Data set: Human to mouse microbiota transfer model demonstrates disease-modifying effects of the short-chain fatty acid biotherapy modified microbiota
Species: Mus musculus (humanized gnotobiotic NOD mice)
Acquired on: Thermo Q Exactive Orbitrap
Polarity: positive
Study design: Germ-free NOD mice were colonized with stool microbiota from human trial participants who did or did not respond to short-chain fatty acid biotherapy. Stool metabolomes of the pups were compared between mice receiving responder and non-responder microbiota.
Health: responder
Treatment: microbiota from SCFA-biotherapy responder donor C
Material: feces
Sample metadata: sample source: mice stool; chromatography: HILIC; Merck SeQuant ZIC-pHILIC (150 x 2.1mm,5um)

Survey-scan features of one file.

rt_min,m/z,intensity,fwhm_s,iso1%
14.79,329.1563,1.3e6,16,-
14.79,215.1143,1.2e6,14,-
14.81,400.2176,1.6e6,10,-
14.81,529.2628,1.5e6,23,-
14.81,442.1466,1.2e6,19,-
14.81,373.1600,1.2e6,7,-
14.82,314.1350,2.0e6,14,-
14.82,410.1658,1.8e6,35,-
14.82,228.1084,1.2e6,21,-
14.82,461.1905,1.1e6,26,-
14.84,315.1543,2.3e6,20,-
14.84,324.1556,1.6e6,17,-
14.85,259.1404,4.4e6,17,-
14.85,154.0746,4.1e6,16,-
14.85,149.0580,2.3e6,14,-
14.85,586.2839,2.1e6,14,-
14.85,148.1070,1.4e6,8,-
14.85,412.2197,1.1e6,16,-
14.87,274.1401,4.5e6,26,14
14.87,148.0796,3.6e6,9,-
14.87,148.0484,3.4e6,18,-
14.87,337.1606,1.9e6,13,-
14.87,351.1762,1.8e6,27,-
14.87,132.1022,1.4e6,14,-
14.87,256.1180,1.4e6,22,-
14.87,380.1824,1.2e6,7,-
14.87,192.0248,1.2e6,19,-
14.88,206.1028,5.2e6,18,-
14.88,267.0981,4.3e6,17,-
14.88,170.0428,2.9e6,16,-
14.88,298.1765,2.7e6,47,-
14.88,280.1397,2.0e6,29,-
14.88,292.0855,1.2e6,23,-
14.88,258.1451,1.2e6,16,-
14.90,293.1346,1.6e6,31,-
14.90,374.1930,1.2e6,12,-
14.91,301.1385,3.1e6,15,-
14.91,287.1361,3.0e6,15,-
14.91,367.2230,1.7e6,15,-
14.91,330.0462,1.5e6,12,-
14.91,273.1289,1.3e6,17,-
14.91,158.0451,1.2e6,20,-
14.93,148.0444,2.7e6,10,-
14.93,226.0827,2.6e6,18,-
14.93,201.0875,1.3e6,14,-
14.93,358.2092,1.3e6,22,-
14.93,292.1149,1.2e6,26,-
14.93,349.1725,1.1e6,19,-
14.93,148.1104,1.0e6,7,-
14.94,176.0558,3.6e6,21,-
14.94,432.2457,1.3e6,27,-
14.94,303.0682,1.1e6,19,-
14.96,230.0961,2.6e6,16,-
14.96,316.1872,2.5e6,20,-
14.96,244.1660,1.9e6,26,-
14.96,360.1881,1.8e6,16,-
14.97,112.0506,4.2e6,15,-
14.97,160.1084,3.7e6,13,-
14.97,148.0372,2.4e6,7,-
14.97,341.1704,1.5e6,11,-
14.97,307.1223,1.4e6,18,-
14.97,304.1872,1.2e6,16,-
14.97,345.1640,1.1e6,24,-
14.99,228.1430,2.1e6,21,-
14.99,176.1035,1.2e6,14,-
15.00,188.0559,5.3e6,20,-
15.00,290.1355,3.4e6,50,-
15.00,268.1031,1.3e6,19,-
15.02,283.1289,2.3e6,14,-
15.02,369.2135,1.8e6,14,-
15.02,419.2506,1.1e6,13,-
15.02,171.0768,1.1e6,16,-
15.02,130.0406,1.0e6,8,-
15.03,310.1137,4.2e6,20,-
15.03,169.0588,3.1e6,14,-
15.03,206.0453,2.9e6,16,-
15.03,332.1820,2.6e6,15,-
15.03,282.1082,2.0e6,22,-
15.03,228.0509,1.6e6,16,-
15.03,173.0926,1.6e6,14,-
15.03,403.1819,1.3e6,26,-
15.03,375.1890,1.2e6,16,-
15.03,466.2308,1.2e6,19,-
15.03,346.1347,1.1e6,16,-
15.05,294.1453,1.3e6,8,-
15.05,142.0502,1.3e6,25,-
15.05,406.1824,1.0e6,25,-
15.06,136.0640,3.6e6,15,-
15.08,120.0658,5.0e6,23,-
15.08,240.1348,2.4e6,21,-
15.08,236.1245,2.4e6,15,-
15.08,147.0892,1.8e6,6,-
15.08,406.1319,1.5e6,16,-
15.08,264.0484,1.1e6,16,-
15.08,272.1724,1.1e6,74,-
15.09,147.0956,4.0e6,14,-
15.09,416.2150,2.6e6,57,-
15.09,288.1196,2.2e6,17,-
15.09,373.1726,2.0e6,29,-
15.09,434.2149,1.5e6,18,-
15.09,259.0929,1.2e6,39,-
15.11,308.1342,5.4e6,21,18
15.11,249.1086,2.1e6,25,-
15.11,285.1440,1.6e6,20,-
15.11,432.2108,1.3e6,15,-
15.12,264.1084,3.1e6,15,-
15.12,359.1573,1.8e6,18,-
15.12,425.2400,1.1e6,60,-
15.14,243.1094,3.8e6,14,-
15.14,398.2046,1.8e6,21,-
15.15,312.0832,5.7e6,15,-
15.15,272.1338,2.5e6,9,-
15.15,333.1647,1.8e6,16,-
15.15,319.1628,1.6e6,14,-
15.15,315.1664,1.5e6,16,-
15.15,533.2937,1.1e6,14,-
15.17,343.1720,1.2e6,31,-
15.19,371.2297,2.4e6,16,-
15.19,311.1604,1.3e6,25,-
15.20,334.1605,3.4e6,28,-
15.20,488.1994,1.1e6,22,-
15.22,318.1299,2.5e6,62,-
15.22,342.1253,2.5e6,16,-
15.22,241.0823,2.0e6,16,-
15.22,254.1504,1.4e6,36,-
15.23,173.0214,2.1e6,16,-
15.23,296.1610,1.8e6,19,-
15.23,244.2024,1.7e6,16,-
15.23,430.1931,1.2e6,24,-
15.25,354.2027,3.1e6,16,26
15.25,116.0345,2.4e6,11,-
15.25,384.1506,2.2e6,36,-
15.25,139.0556,1.7e6,16,-
15.26,118.0699,2.0e6,5,-
15.26,117.0661,1.1e6,11,-
15.28,135.0483,1.5e6,13,-
15.28,313.1396,1.1e6,19,-
15.29,291.1550,2.2e6,31,-
15.29,308.1538,1.3e6,15,-
15.29,493.2817,1.2e6,40,-
15.31,245.1137,4.3e6,23,-
15.31,174.0878,3.6e6,27,-
15.31,376.1842,2.7e6,18,-
15.31,130.1593,2.1e6,36,-
15.31,132.0771,1.7e6,11,-
15.31,405.1716,1.1e6,15,-
15.32,101.0791,2.3e6,15,-
15.32,118.0978,1.8e6,4,-
15.32,432.1722,1.4e6,26,-
15.32,88.0394,1.3e6,15,-
15.32,570.4236,1.1e6,13,-
15.34,118.1208,2.3e6,11,-
15.34,386.2038,1.6e6,11,-
15.34,419.1779,1.2e6,15,-
15.35,219.0979,2.8e6,13,-
15.35,501.2293,2.0e6,14,-
15.35,315.1791,2.0e6,12,-
15.37,119.0837,2.8e6,13,-
15.37,330.1399,2.7e6,33,-
15.37,275.1360,2.7e6,15,-
15.37,139.0685,1.6e6,14,-
15.37,267.1276,1.4e6,22,-
15.37,309.1659,1.4e6,15,-
15.37,344.2548,1.2e6,15,-
15.38,232.0457,2.4e6,13,-
15.38,301.1388,1.4e6,11,-
15.40,266.0877,3.8e6,18,22
15.40,324.1924,1.2e6,14,-
15.40,319.1255,1.2e6,23,-
15.41,118.0987,4.4e6,4,-
15.41,226.0384,1.3e6,15,-
15.43,203.1144,5.3e6,15,-
15.43,331.1485,1.3e6,26,-
15.43,298.1498,1.3e6,22,-
15.44,176.1034,4.7e6,15,-
15.44,345.1646,3.6e6,15,31
15.44,148.0042,3.0e6,18,-
15.44,287.1363,2.7e6,15,-
15.44,289.1517,1.9e6,15,-
15.44,129.0549,1.8e6,22,-
15.44,346.0097,1.4e6,13,-
15.44,244.1295,1.3e6,15,-
15.44,233.1251,1.1e6,18,-
15.46,118.1032,2.0e6,7,-
15.46,373.1603,1.8e6,12,-
15.46,97.0286,1.1e6,21,-
15.47,302.0992,3.6e6,19,20
15.47,143.0488,1.9e6,19,-
15.47,251.0372,1.9e6,13,-
15.47,248.0592,1.7e6,25,-
15.47,447.2095,1.5e6,13,-
15.49,310.1766,3.0e6,16,-
15.49,212.1216,2.5e6,17,-
15.49,127.0393,1.7e6,36,-
15.49,227.1143,1.2e6,17,-
15.50,415.1466,3.6e6,15,26
15.50,273.1201,1.4e6,13,-
15.50,224.0670,1.4e6,16,-
15.50,326.1713,1.2e6,18,-
15.50,163.9782,1.2e6,18,-
15.50,274.0919,1.1e6,23,-
15.52,403.1348,4.2e6,22,-
15.52,260.0542,2.8e6,12,-
15.52,145.0498,2.7e6,32,-
15.52,206.0665,2.1e6,16,-
15.52,245.1501,1.3e6,10,-
15.53,383.1166,2.7e6,15,14
15.53,316.1255,1.3e6,14,32
15.53,333.1782,1.3e6,18,-
15.55,332.1576,4.6e6,14,-
15.55,128.0708,3.3e6,28,-
15.55,162.0876,1.4e6,14,-
15.56,263.1242,1.2e6,18,-
15.56,406.2193,1.2e6,14,-
15.58,327.1551,1.3e6,24,-
15.60,318.1666,1.6e6,14,-
15.60,274.1049,1.1e6,15,-
15.60,331.2056,1.1e6,14,-
15.61,288.1195,3.7e6,15,-
15.61,252.1084,2.7e6,22,-
15.61,205.1189,2.7e6,17,-
15.61,285.1448,2.4e6,13,-
15.61,386.6596,2.1e6,26,-
15.61,241.1188,1.7e6,22,-
15.61,280.1397,1.6e6,16,-
15.61,257.1250,1.1e6,12,-
15.63,283.1409,1.4e6,14,-
15.64,330.2029,4.4e6,15,-
15.64,184.0280,2.0e6,14,-
15.64,452.2154,1.7e6,15,-
15.64,400.2083,1.2e6,16,-
15.66,150.0765,5.4e6,16,-
15.66,316.1871,1.3e6,20,26
15.66,408.1658,1.1e6,16,-
15.69,319.1626,2.7e6,16,-
15.69,195.0295,1.6e6,14,-
15.69,345.1788,1.2e6,11,-
15.69,299.1605,1.1e6,16,-
15.70,231.0982,2.5e6,16,-
15.70,246.1089,2.3e6,16,-
15.70,264.6192,1.7e6,16,-
15.70,187.0719,1.5e6,16,-
15.72,262.1406,1.6e6,15,-
15.73,348.0711,2.7e6,16,15
15.73,360.1766,2.5e6,22,-
15.73,97.9915,2.3e6,131,-
15.73,331.1638,1.2e6,19,-
15.75,235.0930,1.3e6,23,-
15.76,296.0984,3.5e6,19,-
15.76,445.1934,2.9e6,35,30
15.76,117.0549,1.7e6,12,-
15.78,244.2024,1.8e6,24,20
15.79,269.1864,2.5e6,32,-
15.79,398.1332,2.0e6,14,-
15.79,332.1101,1.2e6,12,-
15.81,168.0789,2.6e6,54,-
15.81,324.1295,2.1e6,19,-
15.81,342.1665,2.1e6,19,-
15.81,290.0882,1.2e6,39,-
15.82,367.1142,2.3e6,16,-
15.82,389.1183,1.8e6,17,-
15.82,242.1253,1.5e6,17,-
15.82,458.2262,1.4e6,14,-
15.84,305.1473,1.5e6,17,26
15.84,339.1552,1.2e6,14,-
15.84,354.1662,1.1e6,15,-
15.85,311.1607,5.1e6,14,13
15.88,198.0856,3.2e6,14,-
15.88,113.0711,2.0e6,15,-
15.88,317.1459,2.0e6,17,-
15.88,372.1869,1.8e6,19,-
15.88,233.1249,1.5e6,15,-
15.88,344.1574,1.1e6,17,-
15.88,114.1028,1.1e6,16,-
15.90,323.1455,5.1e6,35,-
15.90,298.1042,2.5e6,25,-
15.90,209.1403,2.1e6,13,-
15.90,330.1187,1.7e6,16,-
15.90,641.1255,1.6e6,14,-
15.90,262.1040,1.2e6,50,-
15.92,296.1610,2.5e6,14,14
15.92,324.1922,2.2e6,14,18
15.92,429.2465,1.2e6,16,-
15.92,176.1285,1.2e6,12,-
15.92,303.1186,1.2e6,17,-
15.93,359.1207,1.5e6,17,-
15.93,225.1240,1.4e6,15,-
15.93,177.1003,1.1e6,14,-
15.95,127.0687,4.1e6,15,-
15.95,321.0661,2.3e6,19,42
15.96,246.1566,5.3e6,27,-
15.96,392.1306,2.4e6,19,17
15.96,278.1868,1.3e6,24,-
15.96,110.0572,1.0e6,13,-
15.98,370.1735,2.6e6,17,-
15.98,365.1060,2.4e6,51,15
15.99,492.1933,3.1e6,41,18
15.99,261.1563,2.8e6,12,13
15.99,267.1348,1.2e6,17,-
16.01,332.1568,3.7e6,14,13
16.01,276.1673,1.8e6,16,-
16.01,358.2103,1.3e6,18,-
16.01,383.0797,1.1e6,33,-
16.02,472.2085,1.6e6,35,27
16.04,260.1360,2.5e6,16,-
16.04,513.1230,1.5e6,23,-
16.05,351.1765,1.9e6,49,-
16.05,390.1999,1.1e6,24,-
16.07,230.1869,5.3e6,23,-
16.07,310.1767,3.5e6,17,19
16.07,266.1869,2.2e6,27,20
16.07,271.1285,1.5e6,14,-
16.08,375.1759,3.0e6,18,-
16.08,343.1738,1.9e6,18,27
16.10,233.1502,3.9e6,15,-
16.10,319.1620,3.8e6,18,-
16.10,307.0966,1.2e6,18,-
16.10,391.1831,1.1e6,32,-
16.12,382.0834,1.6e6,34,-
16.13,427.2451,2.8e6,20,23
16.13,376.1841,1.3e6,61,-
16.13,270.1455,1.1e6,19,-
16.13,205.1017,1.1e6,27,-
16.16,257.1503,3.1e6,22,-
16.18,242.0665,1.0e6,20,-
16.19,291.1546,2.1e6,17,-
16.21,116.0708,5.7e6,15,7
16.21,407.2296,4.9e6,17,22
16.21,329.1719,4.8e6,16,21
16.21,261.1447,2.0e6,14,-
16.22,192.1390,1.3e6,47,-
16.22,291.1316,1.3e6,15,-
16.24,304.1873,4.4e6,15,-
16.24,98.0602,1.3e6,13,-
16.27,204.0985,5.3e6,23,-
16.29,361.1549,1.6e6,43,-
16.30,334.1613,3.3e6,26,-
16.30,326.0497,3.2e6,100,-
16.30,325.1609,2.5e6,23,17
16.32,94.9297,2.4e6,15,-
16.32,197.0985,1.2e6,16,23
16.33,337.6650,1.1e6,14,-
16.35,172.0722,1.6e6,16,-
16.35,285.1568,1.5e6,19,-
16.35,387.1617,1.3e6,17,-
16.38,271.1409,3.8e6,19,-
16.38,289.1512,2.1e6,37,-
16.38,267.1343,1.7e6,15,-
16.41,264.0719,3.1e6,15,-
16.41,302.0278,1.2e6,10,-
16.41,205.1189,1.1e6,16,-
16.43,372.1153,1.3e6,40,-
16.44,262.1401,4.1e6,14,11
16.44,278.0875,1.6e6,22,-
16.44,261.0488,1.4e6,14,-
16.46,168.0296,4.8e6,18,9
16.46,262.0501,1.1e6,14,-
16.47,421.2448,1.6e6,18,30
16.49,404.2149,2.6e6,31,-
16.50,94.9297,3.2e6,11,-
16.50,218.0431,1.3e6,21,-
16.52,329.0983,2.9e6,15,17
16.52,317.1465,1.5e6,20,-
16.52,230.6118,1.1e6,22,-
16.55,292.1029,1.8e6,15,-
16.55,377.1557,1.4e6,16,29
16.55,335.1010,1.0e6,14,-
16.56,312.1558,1.0e6,18,-
16.58,94.9297,3.8e6,8,-
16.58,301.1166,1.5e6,20,29
16.58,253.1188,1.4e6,12,21
16.58,204.1347,1.2e6,20,-
16.59,531.2681,2.0e6,29,32
16.59,272.0883,1.1e6,11,-
16.63,276.1548,2.0e6,15,-
16.63,246.1089,1.4e6,16,-
16.64,148.0972,5.0e6,49,-
16.64,305.1465,1.7e6,17,-
16.66,160.9018,2.9e6,60,-
16.69,393.2138,4.4e6,16,23
16.69,367.2059,1.8e6,24,-
16.70,344.1816,1.1e6,26,-
16.70,178.8739,1.1e6,40,-
16.72,176.8758,4.4e6,41,-
16.73,250.0515,5.4e6,83,-
16.76,633.2740,1.0e6,16,61
16.78,403.2557,1.3e6,15,24
16.81,202.1319,5.6e6,15,20
16.81,132.1022,2.5e6,29,-
16.81,310.1764,1.8e6,15,18
16.81,287.1011,1.8e6,27,-
16.81,523.2072,1.7e6,38,-
16.81,272.6588,1.5e6,35,-
16.81,205.1191,1.4e6,24,-
16.82,257.0904,5.1e6,13,13
16.82,543.1335,4.9e6,41,-
16.87,247.1050,2.2e6,14,-
16.87,191.1397,1.5e6,18,-
16.88,146.1655,3.4e6,116,-
16.88,347.2294,2.2e6,17,24
